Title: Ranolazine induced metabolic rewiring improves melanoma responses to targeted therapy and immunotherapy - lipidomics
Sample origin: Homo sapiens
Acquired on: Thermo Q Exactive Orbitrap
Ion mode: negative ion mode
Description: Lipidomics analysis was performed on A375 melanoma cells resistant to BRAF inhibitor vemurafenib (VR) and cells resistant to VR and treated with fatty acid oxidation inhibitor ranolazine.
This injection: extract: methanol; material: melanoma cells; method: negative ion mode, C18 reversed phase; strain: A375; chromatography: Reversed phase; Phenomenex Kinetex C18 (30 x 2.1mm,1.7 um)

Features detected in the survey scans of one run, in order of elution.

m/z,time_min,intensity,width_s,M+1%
395.2435,2.76,5.2e4,6,-
529.1826,2.76,5.1e4,4,-
187.1333,2.76,4.3e4,24,-
313.2019,2.76,4.2e4,4,-
567.4634,2.76,4.1e4,14,-
531.2806,2.76,3.8e4,2,-
1010.5847,2.76,8.4e4,7,50
671.4173,2.76,8.2e4,5,-
165.8364,2.76,6.2e4,24,-
525.2492,2.76,6.1e4,24,-
163.8394,2.76,5.4e4,19,-
405.2131,2.76,5.1e4,15,-
353.2703,2.76,4.8e4,11,-
529.4477,2.76,4.5e4,14,-
339.1447,2.76,4.1e4,9,-
379.3225,2.76,4.0e4,9,-
379.1970,2.76,3.3e4,6,-
494.2235,2.77,4.0e4,10,-
195.1384,2.77,3.7e4,6,-
333.2802,2.78,9.6e4,5,-
765.9125,2.78,7.4e4,5,-
244.8971,2.78,6.5e4,3,-
947.5897,2.78,4.8e4,3,-
139.0752,2.78,3.6e4,4,-
447.3842,2.79,1.7e5,3,33
369.1921,2.79,4.9e4,14,-
253.1446,2.79,4.1e4,6,-
482.2277,2.81,1.1e5,11,-
965.5162,2.81,8.7e4,4,47
455.2650,2.81,4.2e4,11,-
609.5461,2.81,3.6e4,9,-
341.2229,2.81,1.5e5,3,26
201.9250,2.81,1.4e5,4,-
459.2251,2.81,1.3e5,6,-
381.2417,2.81,9.9e4,4,-
447.2717,2.81,9.5e4,4,-
439.4162,2.81,6.3e4,11,-
329.1245,2.81,5.6e4,25,-
239.1287,2.81,5.6e4,35,-
311.1503,2.81,5.0e4,12,-
197.1177,2.81,4.1e4,20,-
525.4163,2.81,4.0e4,4,-
460.2255,2.82,7.8e4,6,-
441.2510,2.82,6.6e4,16,-
607.4216,2.82,6.5e4,2,-
171.0191,2.82,4.9e4,3,-
561.4869,2.82,4.9e4,2,-
529.3903,2.82,4.6e4,3,-
297.1707,2.82,4.4e4,4,-
432.3420,2.82,4.1e4,2,-
566.5238,2.82,3.7e4,3,-
315.1088,2.82,3.7e4,7,-
1167.7015,2.83,4.8e4,2,-
766.4151,2.83,4.6e4,7,-
172.1415,2.83,4.5e4,6,-
275.1140,2.83,4.5e4,11,-
496.2397,2.83,3.8e4,5,-
537.4531,2.83,3.4e4,6,-
359.2956,2.83,8.8e4,3,-
417.5624,2.83,7.8e4,5,-
515.4311,2.83,6.4e4,14,-
808.5734,2.83,5.5e4,5,-
299.2229,2.83,5.0e4,11,-
471.2237,2.83,4.0e4,4,-
469.3894,2.83,3.8e4,6,-
595.4941,2.83,3.6e4,3,-
487.2916,2.83,3.6e4,2,-
483.2592,2.84,1.4e5,8,40
844.5214,2.84,7.3e4,8,-
418.2143,2.84,5.3e4,4,-
211.0971,2.84,5.2e4,19,-
517.3013,2.84,4.3e4,3,-
433.2443,2.84,4.2e4,6,-
531.2807,2.84,3.7e4,3,-
269.1033,2.84,3.5e4,7,-
259.0822,2.85,6.1e4,29,-
425.4008,2.85,5.9e4,17,-
667.5887,2.85,4.8e4,2,-
225.1492,2.85,3.9e4,3,-
706.4670,2.86,6.7e4,3,-
303.1452,2.86,6.3e4,19,-
158.1257,2.86,4.9e4,5,-
395.3171,2.86,3.7e4,3,-
843.5187,2.87,1.7e5,4,-
355.0890,2.87,1.6e5,14,-
831.5026,2.87,8.4e4,7,-
756.4824,2.87,6.7e4,8,-
534.3547,2.87,4.3e4,7,-
615.3609,2.87,4.2e4,9,-
325.2021,2.87,3.7e4,3,-
441.2864,2.87,3.2e4,5,-
495.4424,2.88,1.5e5,17,35
755.3477,2.88,1.0e5,4,58
793.5035,2.88,8.9e4,8,-
879.6356,2.88,6.6e4,5,-
994.5908,2.88,6.3e4,3,-
463.4160,2.88,5.4e4,11,-
244.8971,2.88,4.5e4,5,-
731.5355,2.89,8.9e4,4,-
743.4880,2.89,6.0e4,4,-
